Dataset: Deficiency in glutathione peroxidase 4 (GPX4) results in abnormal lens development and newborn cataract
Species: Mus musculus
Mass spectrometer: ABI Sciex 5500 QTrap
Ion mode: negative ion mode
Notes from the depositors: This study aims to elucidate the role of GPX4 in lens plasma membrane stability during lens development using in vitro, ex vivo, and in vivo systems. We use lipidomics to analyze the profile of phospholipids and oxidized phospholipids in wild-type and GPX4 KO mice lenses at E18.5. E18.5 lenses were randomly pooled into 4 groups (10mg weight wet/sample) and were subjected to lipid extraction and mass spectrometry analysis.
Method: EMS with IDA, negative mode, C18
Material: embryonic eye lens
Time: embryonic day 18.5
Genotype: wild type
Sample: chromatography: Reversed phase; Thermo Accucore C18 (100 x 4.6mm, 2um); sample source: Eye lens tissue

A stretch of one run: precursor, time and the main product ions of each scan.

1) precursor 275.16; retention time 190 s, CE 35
- DOMINANT (> 30 %): 120.37 140.42 170.03 215.08 232.42 234.08 254.45
- INTERMEDIATE (10–30 %): 156.50 190.32 191.40 192.60 194.32 206.34 210.27 228.37 230.59 234.70 246.34 256.31 256.76 275.44
- MINOR (≤ 10 %): 182.22 202.26

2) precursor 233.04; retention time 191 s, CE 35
- DOMINANT (> 30 %): 214.31
- INTERMEDIATE (10–30 %): 120.42 188.51 204.33 212.47
- MINOR (≤ 10 %): 116.28 133.98 168.04

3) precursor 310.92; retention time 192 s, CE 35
- DOMINANT (> 30 %): 310.54
- INTERMEDIATE (10–30 %): 274.26 292.33
- MINOR (≤ 10 %): 108.06 136.13 146.36 162.40 178.01 182.23 194.40 202.29 206.58 211.25 222.40 230.62 246.31 248.13 250.54 262.15 264.77 266.52 270.18 290.35

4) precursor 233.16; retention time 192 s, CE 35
- DOMINANT (> 30 %): 214.35
- INTERMEDIATE (10–30 %): 204.38 212.37 213.07
- MINOR (≤ 10 %): 116.24 128.43 164.52 166.36 186.53 233.51

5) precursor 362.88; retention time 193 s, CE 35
- DOMINANT (> 30 %): 302.41 316.67 322.51 342.51
- INTERMEDIATE (10–30 %): 147.15 186.25 191.09 218.32 236.80 238.44 254.54 256.43 258.33 298.34 314.38 344.30
- MINOR (≤ 10 %): 112.24 158.48 166.05 198.50 224.17 234.46 245.79 252.18 274.44 282.43 323.51 324.37

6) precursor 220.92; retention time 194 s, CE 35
- DOMINANT (> 30 %): 154.41 156.30 176.40 180.35
- INTERMEDIATE (10–30 %): 112.19 154.92 160.22 200.17
- MINOR (≤ 10 %): 132.08 135.19 136.95 174.19

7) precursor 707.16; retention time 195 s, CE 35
- DOMINANT (> 30 %): 326.61 368.61 395.97 406.77 414.43 416.46 428.38 432.42 438.40 454.26 458.64 482.59 484.38 502.53 540.37 542.77
- INTERMEDIATE (10–30 %): 302.43 328.33 344.70 376.44 400.63 412.57 430.34 440.44 486.50 646.63 666.93 686.72

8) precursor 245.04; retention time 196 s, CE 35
- DOMINANT (> 30 %): 180.25 184.41 204.45 216.34 224.38
- INTERMEDIATE (10–30 %): 156.35 178.60 181.08 196.62 198.70 217.02
- MINOR (≤ 10 %): 124.22 160.30 172.29 176.97 224.15 224.91

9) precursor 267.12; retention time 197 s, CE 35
- DOMINANT (> 30 %): 178.55 182.31 198.36 206.48 216.47 220.40 246.39 267.21
- INTERMEDIATE (10–30 %): 116.30 142.47 158.04 162.33 182.77 192.09 202.36 204.60 218.25 222.30 226.20 226.59 247.08
- MINOR (≤ 10 %): 130.17 132.17 155.88 167.15 180.11 203.20 237.94

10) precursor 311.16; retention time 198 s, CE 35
- DOMINANT (> 30 %): 274.27 290.49 292.35
- INTERMEDIATE (10–30 %): 137.12 168.72 202.28 206.34 230.44 250.39 266.55 270.29
- MINOR (≤ 10 %): 130.14 136.19 160.20 163.14 182.92 186.21 187.17 221.07 222.48 226.33 238.08 242.46 244.43 246.52 275.37 282.24 295.98

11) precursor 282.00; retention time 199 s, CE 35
- DOMINANT (> 30 %): 171.24 191.36 217.42 235.45 237.51 241.47 261.47
- INTERMEDIATE (10–30 %): 134.40 137.49 151.66 160.18 196.44 202.68 203.47 205.44 215.34
- MINOR (≤ 10 %): 145.14 172.08 213.24 260.86

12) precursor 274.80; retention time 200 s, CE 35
- DOMINANT (> 30 %): 128.16 190.70 206.42 210.62 214.30 226.32 232.11 254.35
- INTERMEDIATE (10–30 %): 120.25 126.31 140.11 142.48 160.30 170.11 172.25 180.69 182.49 186.50 230.44
- MINOR (≤ 10 %): 204.78 210.22 234.24

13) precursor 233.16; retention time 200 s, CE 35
- DOMINANT (> 30 %): 214.46
- INTERMEDIATE (10–30 %): 186.36 204.28 212.42
- MINOR (≤ 10 %): 116.02 131.94 162.14 164.01 196.27

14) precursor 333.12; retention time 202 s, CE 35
- DOMINANT (> 30 %): 188.38 228.41 248.51 292.38 312.41
- INTERMEDIATE (10–30 %): 116.40 208.39 230.17 234.10 244.40 264.22 272.38 314.49
- MINOR (≤ 10 %): 158.02 178.63 180.16 182.28 184.35 188.88 216.22 218.28 220.04 224.84 226.27 232.16 266.48 284.32 304.92

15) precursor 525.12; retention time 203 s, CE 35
- DOMINANT (> 30 %): 300.33 310.62 314.51 316.47 320.54 322.63 328.47 330.17 340.56 354.42 358.38 360.42 378.61 380.41 384.40 400.36 418.33 420.54 444.54 464.61 466.43 484.58 504.47
- INTERMEDIATE (10–30 %): 192.24 304.08 308.73 357.02 506.88

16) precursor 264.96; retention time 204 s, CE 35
- DOMINANT (> 30 %): 109.22 110.15 148.61 162.36 180.48 194.30 216.46 244.21 245.34 265.26
- INTERMEDIATE (10–30 %): 110.56 112.08 156.48 156.94 160.33 172.41 178.27 200.43 204.33 223.80 236.29 246.36
- MINOR (≤ 10 %): 120.10 136.15 178.98 205.14

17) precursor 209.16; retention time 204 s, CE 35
- DOMINANT (> 30 %): 144.40 154.33 172.26 188.76
- INTERMEDIATE (10–30 %): 120.40 164.38 164.85 180.23 188.24 190.30
- MINOR (≤ 10 %): 110.30 124.46 136.10 140.04 142.17 156.45 168.22 173.14

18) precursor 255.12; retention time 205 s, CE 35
- DOMINANT (> 30 %): 170.35 234.33
- INTERMEDIATE (10–30 %): 142.35 152.39 166.33 184.17 191.69 206.38 214.21
- MINOR (≤ 10 %): 118.02 122.06 150.14 153.41 154.98 164.13 171.48 186.21 190.23 192.33 194.32 210.42 214.80 216.36 226.73 236.10 236.94 255.39

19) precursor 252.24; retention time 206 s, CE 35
- DOMINANT (> 30 %): 213.54
- MINOR (≤ 10 %): 119.51 136.03 147.53 155.44 156.18 160.39 163.43 179.75 187.38 190.38 192.49 195.09 204.02 205.06 207.67 211.42 212.06 214.62 231.06 231.49 233.41 252.22

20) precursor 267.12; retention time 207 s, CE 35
- DOMINANT (> 30 %): 162.21 168.25 177.95 182.31 202.64 209.40 216.43 220.39 222.22 226.32 238.32 246.30
- INTERMEDIATE (10–30 %): 116.32 118.23 122.18 136.28 162.71 170.21 202.14 208.17 217.40 228.03 228.57
- MINOR (≤ 10 %): 110.14 194.13

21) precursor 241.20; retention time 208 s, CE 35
- DOMINANT (> 30 %): 116.28 130.38 132.26 154.30 196.51 220.27
- INTERMEDIATE (10–30 %): 150.32 156.27 158.29 176.22 177.48 178.47 182.78 192.71 194.49 200.27
- MINOR (≤ 10 %): 134.34 149.98 172.10 179.85 182.19 192.06 200.64

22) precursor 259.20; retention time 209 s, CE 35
- DOMINANT (> 30 %): 154.24 174.34 192.25 218.41 238.41
- INTERMEDIATE (10–30 %): 126.32 154.76 170.75 175.03 190.42 194.38 196.27 198.42 210.66 212.37 230.36 240.37
- MINOR (≤ 10 %): 239.90

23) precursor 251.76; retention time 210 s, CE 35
- DOMINANT (> 30 %): 213.41
- MINOR (≤ 10 %): 150.09 155.61 160.34 161.35 163.27 166.20 167.27 179.07 187.27 191.22 203.46 207.37 215.44 215.97 223.54 231.40 233.42

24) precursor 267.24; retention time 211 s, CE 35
- DOMINANT (> 30 %): 182.32 218.30 220.65 226.23 238.21 246.32
- INTERMEDIATE (10–30 %): 116.24 154.32 164.48 198.36 198.84 206.38 220.12 222.14 222.84 267.23
- MINOR (≤ 10 %): 114.44 118.37 119.10 162.24 174.06 178.31 184.40 247.10 248.39

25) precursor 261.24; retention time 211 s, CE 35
- DOMINANT (> 30 %): 214.45
- INTERMEDIATE (10–30 %): 213.48 240.23
- MINOR (≤ 10 %): 140.22 144.48 152.35 154.28 156.59 188.30 190.42 192.26 200.35 212.47 216.09 220.20 261.39

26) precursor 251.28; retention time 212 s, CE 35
- DOMINANT (> 30 %): 210.50 214.45 230.50 232.62 251.41
- INTERMEDIATE (10–30 %): 122.04 146.25 158.23 162.53 166.39 170.40 182.58 186.44 190.21 190.91 202.29 206.26
- MINOR (≤ 10 %): 104.06 186.03 194.35 222.46

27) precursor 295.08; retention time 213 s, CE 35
- DOMINANT (> 30 %): 170.48 190.57 230.51 237.45 250.45 254.40 274.49 276.30
- INTERMEDIATE (10–30 %): 142.43 150.24 162.21 178.26 186.23 192.28 206.51 210.45 214.53 231.93 234.22 266.38
- MINOR (≤ 10 %): 117.98 149.13 204.22 207.26 221.02 224.28 234.96 246.24

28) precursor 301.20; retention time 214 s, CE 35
- DOMINANT (> 30 %): 194.16 240.48 252.45 254.54 260.38 280.34
- INTERMEDIATE (10–30 %): 110.30 112.44 166.68 168.84 176.98 190.83 196.39 197.19 198.29 216.56 220.72 233.08 234.00 241.68 281.18 282.30 301.32
- MINOR (≤ 10 %): 124.56 126.36 152.52 170.13 236.25

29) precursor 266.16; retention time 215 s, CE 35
- DOMINANT (> 30 %): 109.65 165.21 216.84 221.43 245.06 266.32
- INTERMEDIATE (10–30 %): 176.33 191.54 205.46 245.48
- MINOR (≤ 10 %): 195.15 207.45 227.49 229.35

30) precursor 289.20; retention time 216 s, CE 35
- DOMINANT (> 30 %): 232.35 234.30 268.44
- INTERMEDIATE (10–30 %): 172.44 182.48 204.37 220.33 224.29 240.48 248.60
- MINOR (≤ 10 %): 114.31 138.36 158.34 164.21 170.52 180.86 184.56 185.02 194.19 207.08 212.41 218.09 228.18 248.08 249.96 260.40

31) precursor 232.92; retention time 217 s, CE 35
- DOMINANT (> 30 %): 214.35
- INTERMEDIATE (10–30 %): 148.29 166.44 186.42 212.40
- MINOR (≤ 10 %): 130.10 132.13 134.23 161.06 164.64 166.98 192.40 204.39 215.04

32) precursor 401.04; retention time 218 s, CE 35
- DOMINANT (> 30 %): 162.43 276.25 300.40 340.42 360.38 380.45
- INTERMEDIATE (10–30 %): 142.51 152.22 226.45 232.32 248.20 256.36 294.18 296.36 312.57 316.37 320.60 332.42 336.35 362.52 372.29 382.46
- MINOR (≤ 10 %): 235.71 278.32 304.32 314.64 318.26 354.64

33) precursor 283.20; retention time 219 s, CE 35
- DOMINANT (> 30 %): 198.46 216.41 222.17 242.39 262.40 264.33
- INTERMEDIATE (10–30 %): 128.52 142.47 148.44 154.20 156.73 166.20 178.37 202.28 222.82 254.50
- MINOR (≤ 10 %): 157.94 177.49 177.90 194.22 200.07 204.33 214.12 221.07 236.61 238.20 238.63

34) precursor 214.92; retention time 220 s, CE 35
- DOMINANT (> 30 %): 155.48 156.33
- INTERMEDIATE (10–30 %): 126.24 154.35 157.61 166.92 194.29

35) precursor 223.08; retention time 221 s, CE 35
- DOMINANT (> 30 %): 116.25 154.29 158.31 182.34 202.36
- INTERMEDIATE (10–30 %): 112.23 114.22 120.17 128.28 134.40 140.25 155.40 173.94 194.37 194.87 204.57
- MINOR (≤ 10 %): 137.00 220.14

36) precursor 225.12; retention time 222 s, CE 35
- DOMINANT (> 30 %): 204.31
- INTERMEDIATE (10–30 %): 134.60 140.30 156.58 160.09 164.35 180.06 180.72 184.41
- MINOR (≤ 10 %): 108.53 116.18 132.36 136.36 155.62 162.18 176.41 185.11 196.46 206.04 207.13

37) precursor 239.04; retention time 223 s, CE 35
- DOMINANT (> 30 %): 130.21 154.20 154.57 170.86 194.39 198.38 218.72
- INTERMEDIATE (10–30 %): 108.34 122.18 134.41 150.34 174.51 175.25 178.68 194.88 210.32 220.38 222.35
- MINOR (≤ 10 %): 190.20

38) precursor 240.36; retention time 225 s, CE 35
- DOMINANT (> 30 %): 150.27 195.48 240.25
- INTERMEDIATE (10–30 %): 130.30 154.26 155.19 176.48 180.93 192.24 194.57 196.43 200.18 220.55
- MINOR (≤ 10 %): 112.50 152.13 156.24 158.26 159.03 167.37 179.26 180.15 181.56 201.26 219.45 220.15

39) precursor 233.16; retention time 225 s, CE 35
- DOMINANT (> 30 %): 214.32
- INTERMEDIATE (10–30 %): 164.29 184.28 212.36
- MINOR (≤ 10 %): 172.35 186.32 192.24 193.20 196.44 204.28

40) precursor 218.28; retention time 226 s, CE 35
- DOMINANT (> 30 %): 171.42
- INTERMEDIATE (10–30 %): 155.31
- MINOR (≤ 10 %): 156.32

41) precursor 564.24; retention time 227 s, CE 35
- DOMINANT (> 30 %): 563.99
- INTERMEDIATE (10–30 %): 278.71 326.46 330.49 351.39 357.49 371.35 376.10 407.54 503.88
- MINOR (≤ 10 %): 266.43 282.36 303.36 305.54 311.14 319.50 349.68 354.22 361.59 373.17 374.72 379.34 396.60 411.99 419.44 440.16 443.37 543.46

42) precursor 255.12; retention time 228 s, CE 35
- DOMINANT (> 30 %): 158.28 170.36 214.32
- INTERMEDIATE (10–30 %): 142.32 152.49 166.30 182.25 190.31 194.37 196.63 210.48 234.32
- MINOR (≤ 10 %): 100.10 104.21 118.14 124.11 130.14 150.12 152.14 153.14 158.88 172.22 195.05 206.52 208.50 214.85 235.17

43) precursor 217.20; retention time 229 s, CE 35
- DOMINANT (> 30 %): 104.43 132.30 152.54 156.28 170.89 176.48 196.28
- INTERMEDIATE (10–30 %): 130.21 156.95 168.31 170.25 196.89 198.39
- MINOR (≤ 10 %): 110.29 177.29

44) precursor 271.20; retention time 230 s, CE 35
- DOMINANT (> 30 %): 142.18 162.46 164.20 166.28 178.56 186.75 204.26 210.60 224.57 230.46 252.44
- INTERMEDIATE (10–30 %): 122.25 132.21 146.27 171.53 182.37 186.23 188.26 203.81 250.08

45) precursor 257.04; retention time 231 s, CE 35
- DOMINANT (> 30 %): 154.36 168.45 182.47 192.40 208.29 210.57 216.54 236.45
- INTERMEDIATE (10–30 %): 124.34 132.42 152.33 194.76 196.10 196.68 237.53 238.63 256.92
- MINOR (≤ 10 %): 171.15 172.22

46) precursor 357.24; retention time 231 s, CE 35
- DOMINANT (> 30 %): 192.37 292.31 296.45 310.45 316.44 336.34
- INTERMEDIATE (10–30 %): 162.37 232.47 250.79 256.64 268.26 274.14 298.41 308.27 312.48 317.95 318.54 338.48
- MINOR (≤ 10 %): 161.14 181.16 193.42 206.09 214.21 224.27 276.30 290.04 299.28 303.54

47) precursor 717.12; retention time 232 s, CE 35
- DOMINANT (> 30 %): 306.45 309.96 320.50 323.71 324.35 376.32 377.66 386.66 399.75 408.35 416.38 452.51 472.39 490.43 494.54 514.32 528.31 572.55 588.84 596.55 656.56 698.69
- INTERMEDIATE (10–30 %): 318.40 344.49 353.32 360.43 574.64 696.60

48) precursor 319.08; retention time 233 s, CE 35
- DOMINANT (> 30 %): 194.39 278.30 298.44
- INTERMEDIATE (10–30 %): 134.47 144.54 158.51 170.57 186.16 192.57 202.23 212.40 214.52 234.48 258.45 274.29 290.30 300.15 300.64
- MINOR (≤ 10 %): 100.16 148.18 162.81 174.58 178.22 228.20 230.51 240.16 252.24 272.31

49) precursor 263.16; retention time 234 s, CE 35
- DOMINANT (> 30 %): 242.37
- INTERMEDIATE (10–30 %): 222.43 244.03
- MINOR (≤ 10 %): 143.50 154.24 156.18 158.39 182.66 194.43 202.20 206.28 214.23 218.61 224.44 234.62 263.42

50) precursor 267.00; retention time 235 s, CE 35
- DOMINANT (> 30 %): 116.26 162.35 178.32 206.37 216.50 220.44 222.59 226.46 246.39
- INTERMEDIATE (10–30 %): 130.44 138.34 156.14 168.21 178.81 180.16 182.38 186.12 198.16 198.55 204.21 218.41 238.33
- MINOR (≤ 10 %): 132.12 164.92 181.22

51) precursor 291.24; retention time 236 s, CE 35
- DOMINANT (> 30 %): 186.34 250.40 270.30
- INTERMEDIATE (10–30 %): 116.33 166.23 180.38 204.34 206.25 208.53 210.38 222.55 226.29 230.30 233.99 246.40 272.32
- MINOR (≤ 10 %): 138.38 152.30 198.15 202.33 202.96 228.04 242.19 247.18 251.11 252.14 271.26
